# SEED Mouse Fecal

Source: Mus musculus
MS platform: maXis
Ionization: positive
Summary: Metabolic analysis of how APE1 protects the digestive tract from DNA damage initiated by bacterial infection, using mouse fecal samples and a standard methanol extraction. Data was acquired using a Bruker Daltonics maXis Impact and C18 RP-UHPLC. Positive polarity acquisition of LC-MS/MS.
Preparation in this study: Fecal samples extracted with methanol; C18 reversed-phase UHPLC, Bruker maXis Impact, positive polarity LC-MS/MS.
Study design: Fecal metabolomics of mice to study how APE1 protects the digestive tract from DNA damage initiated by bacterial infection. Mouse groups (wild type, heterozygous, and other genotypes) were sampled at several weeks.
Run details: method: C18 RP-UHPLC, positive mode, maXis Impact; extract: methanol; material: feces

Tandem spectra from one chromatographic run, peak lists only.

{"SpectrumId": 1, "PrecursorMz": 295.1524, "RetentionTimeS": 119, "mass": [237.1120,179.0665,166.0858,164.0929,155.1058,136.0621,123.0788,120.0796,84.0810], "y": [6,9,5,10,3,100,6,12,5]}

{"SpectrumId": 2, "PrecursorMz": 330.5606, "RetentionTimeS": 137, "mass": [300.0406,282.0296,268.1896,264.0183,256.0504,254.0337,246.0064,238.0411,236.0248,220.0286,218.0116,208.0596,202.0183,164.0716,163.0586,162.0549,130.0855,84.0805], "y": [5,20,11,30,4,5,22,7,7,6,7,14,13,5,13,100,7,8]}

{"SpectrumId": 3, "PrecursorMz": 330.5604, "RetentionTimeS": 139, "mass": [282.0282,268.1912,264.0177,256.0484,246.0066,238.0385,236.0250,220.0276,218.0119,208.0601,202.0181,200.0019,192.0334,174.0228,163.0584,162.0550,144.0434,84.0812], "y": [20,8,23,4,21,9,4,10,5,14,14,4,4,4,12,100,7,8]}

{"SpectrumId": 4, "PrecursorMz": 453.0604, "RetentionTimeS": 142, "mass": [453.0571,300.0410,283.0332,282.0300,265.0227,264.0163,254.0315,249.1099,246.0088,238.0373,220.0265,213.1302,208.0577,202.0199,174.0231,163.0596,162.0549,84.0835], "y": [13,7,14,100,18,83,8,6,73,10,8,5,14,18,8,10,32,5]}

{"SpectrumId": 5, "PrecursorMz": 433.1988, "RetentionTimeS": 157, "mass": [327.0863,309.0743,297.0759,279.0655,267.0667,229.1532,173.0224,165.0535,164.0434,163.0387,149.0590,148.0513,147.0433,145.0275,137.0599,136.0766,135.0445,117.0336], "y": [27,7,21,11,4,13,5,8,15,100,19,13,5,10,5,6,10,4]}

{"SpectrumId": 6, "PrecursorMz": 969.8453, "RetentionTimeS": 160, "mass": [937.3043,913.3438,896.3331,895.3312,678.2337,406.1372,260.0769,242.0655,218.1026,183.0858,182.0448,168.0649,165.0765,163.0596,160.0966,138.0541,133.0493,129.0539], "y": [38,21,17,38,17,24,90,14,57,65,100,64,26,28,33,76,35,22]}

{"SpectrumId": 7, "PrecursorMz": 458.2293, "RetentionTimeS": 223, "mass": [458.2285,456.3107,456.2367,303.1336,267.1280,265.1552,199.1801,187.1455,180.1016,162.1120,137.0412,136.0393,129.1036,121.0825,120.0815,116.0707,86.0976,84.0818], "y": [8,4,4,13,4,12,6,5,4,12,8,100,5,4,7,4,6,7]}

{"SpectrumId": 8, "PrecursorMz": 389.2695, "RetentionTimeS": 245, "mass": [371.2576,344.1171,319.0616,318.1971,317.1953,287.0339,211.1472,185.1303,171.1176,166.0868,159.1174,147.1173,145.1015,133.1039,121.1015,120.0814,107.0863,105.0709], "y": [5,5,4,21,100,4,4,4,4,4,4,4,4,3,3,12,4,4]}

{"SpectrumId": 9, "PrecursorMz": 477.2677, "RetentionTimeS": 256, "mass": [477.2682,419.2643,406.2518,405.2481,369.1942,351.1871,333.1723,121.1032], "y": [100,3,20,80,3,5,4,3]}

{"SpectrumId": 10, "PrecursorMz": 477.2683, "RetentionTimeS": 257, "mass": [477.2670,475.2720,407.2578,406.2504,405.2477,351.1852,343.1663,333.1760,253.1964,180.1019,171.1154,161.1297,156.0791,145.1008,137.0586,121.1034,120.0818,116.0697], "y": [100,6,4,27,93,6,5,4,4,7,4,4,10,5,5,5,5,5]}

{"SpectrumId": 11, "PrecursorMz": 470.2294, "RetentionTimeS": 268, "mass": [468.3082,347.1509,346.1482,345.1451,327.1342,317.1504,303.0512,180.1026], "y": [4,3,22,100,3,3,16,3]}

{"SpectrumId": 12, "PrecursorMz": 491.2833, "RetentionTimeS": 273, "mass": [491.2838,489.3196,433.2776,420.2662,419.2625,369.1950,369.1431,351.1809,318.2811,287.1646,204.0655,189.1274,180.1019,149.0950,145.1014,135.1177,121.1015,107.0864], "y": [100,6,3,16,71,2,6,3,4,4,5,3,8,3,3,3,2,2]}

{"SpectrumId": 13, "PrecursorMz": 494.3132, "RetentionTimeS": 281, "mass": [376.2126,332.0846,331.2072,331.0818,330.2061,313.1804,312.1964,287.1652,267.1740,258.1872,245.1539,205.0692,204.0656,180.1016,176.0709,158.0605,157.0654,133.1004], "y": [8,6,7,31,18,19,40,16,7,8,17,8,100,59,11,7,6,6]}

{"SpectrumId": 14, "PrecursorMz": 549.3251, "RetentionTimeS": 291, "mass": [549.3251,547.3608,479.3136,478.3069,477.3045,123.0420], "y": [100,7,1,12,43,2]}

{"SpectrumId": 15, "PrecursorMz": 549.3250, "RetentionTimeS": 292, "mass": [549.3243,547.3591,546.3458,546.3098,492.3223,491.3215,479.3172,478.3072,477.3043,430.2984,307.1510,213.1669,195.0987,184.0725,177.0559,147.1203,137.0585,116.0695], "y": [100,8,2,2,1,1,2,9,34,2,1,1,1,4,1,1,2,1]}

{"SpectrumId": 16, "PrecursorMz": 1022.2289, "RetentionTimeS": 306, "mass": [817.5841,392.2881,391.2850,375.2811,374.2783,373.2744,356.2666,355.2639,337.2532,159.1172], "y": [5,16,61,4,24,100,17,70,8,3]}

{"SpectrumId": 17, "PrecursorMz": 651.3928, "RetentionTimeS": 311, "mass": [651.3931,649.4058,649.3398,648.3461,580.3756,579.3728,363.3006,353.2308,335.1866,329.1564,313.1571,309.1693,301.1526,269.1582,211.0976,197.0744,181.0825,123.0793], "y": [100,1,2,1,5,21,1,2,1,1,1,1,1,1,1,1,1,2]}

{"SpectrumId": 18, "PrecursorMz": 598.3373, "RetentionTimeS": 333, "mass": [355.2636,209.0632,208.0603,191.0527,190.0497,163.0580,162.0549,146.0599], "y": [6,7,59,5,43,11,100,7]}

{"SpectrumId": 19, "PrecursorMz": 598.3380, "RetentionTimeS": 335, "mass": [371.2595,355.2628,337.2528,209.0643,208.0604,192.0626,191.0535,190.0504,163.0586,162.0549,146.0601], "y": [5,8,6,7,55,4,5,47,9,100,10]}

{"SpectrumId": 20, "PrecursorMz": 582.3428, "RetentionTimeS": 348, "mass": [355.2628,193.0687,192.0655,175.0581,174.0547,162.0542,147.0628,146.0600,128.0500], "y": [7,7,62,8,59,3,10,100,4]}

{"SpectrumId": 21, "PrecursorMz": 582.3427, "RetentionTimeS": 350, "mass": [355.2632,209.0788,208.0609,193.0675,192.0658,190.0488,175.0585,174.0545,162.0548,147.0631,146.0601,128.0491,123.0804], "y": [6,3,5,6,46,5,5,45,12,9,100,4,3]}

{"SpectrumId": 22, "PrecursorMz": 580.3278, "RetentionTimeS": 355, "mass": [356.2671,355.2630,337.2545,335.2222,273.1855,271.1825,209.0653,208.0604,199.1497,192.0654,191.0530,190.0499,174.0555,163.0578,162.0546,159.1165,147.0637,146.0599], "y": [20,73,5,6,5,5,5,61,6,44,5,44,47,11,100,6,7,80]}

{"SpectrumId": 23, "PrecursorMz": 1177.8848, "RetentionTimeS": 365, "mass": [786.5955,785.5920,376.2927,375.2892,359.2853,358.2823,357.2791,339.2684], "y": [7,12,5,18,3,27,100,6]}

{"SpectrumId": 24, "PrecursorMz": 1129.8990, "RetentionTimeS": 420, "mass": [361.3026,360.2967,359.2944,342.2879,341.2852,323.2767,249.1832,223.1693,209.1546,195.1400,191.1777,169.1217,163.1458,149.1344], "y": [4,22,100,4,13,6,3,4,4,5,3,4,4,3]}

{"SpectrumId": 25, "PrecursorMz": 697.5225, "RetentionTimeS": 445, "mass": [697.5207,695.4335,411.1989,397.1865,329.1541,267.1210,253.1349,251.1232,237.1072,235.1293,223.0959,221.1163,211.0956,209.0772,193.0804,177.0874,137.0568,123.0426], "y": [100,4,5,4,3,5,4,4,3,4,5,4,3,3,5,5,6,8]}

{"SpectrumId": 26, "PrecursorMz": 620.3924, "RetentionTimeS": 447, "mass": [620.3907,558.0137,541.0059,540.0062,478.9903,477.9883,475.9930,457.9832,455.9862,415.9725,413.9773,395.9636,393.9699,373.9642,352.9428,351.9594,331.9532,289.9424], "y": [60,35,15,100,5,33,21,5,19,14,15,5,21,4,5,8,11,6]}

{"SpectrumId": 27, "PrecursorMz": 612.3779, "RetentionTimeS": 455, "mass": [612.3740,577.3696,576.8673,576.3686,337.0847,311.1421,293.1332,251.1234,237.1103,209.0797,206.0648,197.0814,193.0828,181.0836,137.0555,131.0697,123.0773,123.0417], "y": [100,13,31,35,22,8,8,11,12,10,10,8,11,14,9,18,7,24]}

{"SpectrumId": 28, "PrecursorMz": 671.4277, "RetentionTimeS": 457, "mass": [671.4246,642.9231,642.4188,623.3613,385.1792,331.2162,329.1559,283.1157,233.1753,209.0780,197.0797,193.0805,181.0826,175.1328,158.0733,137.0573,123.0410,117.0923], "y": [100,3,3,2,2,2,2,2,2,3,3,2,3,3,2,3,3,4]}

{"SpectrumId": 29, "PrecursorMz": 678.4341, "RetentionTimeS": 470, "mass": [678.4324,649.4281,637.3749,329.1537,255.1174,237.1097,233.1746,209.0770,197.0786,193.0832,175.1329,157.1231,137.0573,123.0407,117.0906,108.0859,99.0796,87.0431], "y": [100,2,2,2,1,2,2,1,3,1,3,2,1,2,4,1,2,2]}

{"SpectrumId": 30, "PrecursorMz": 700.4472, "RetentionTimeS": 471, "mass": [700.4449,381.1858,369.1898,337.1577,329.1545,267.1206,255.1186,251.1243,237.1100,209.0789,197.0788,193.0828,181.0822,175.1331,137.0571,131.0692,123.0411,117.0922], "y": [100,4,4,4,4,4,4,4,5,6,5,4,5,8,5,4,10,6]}
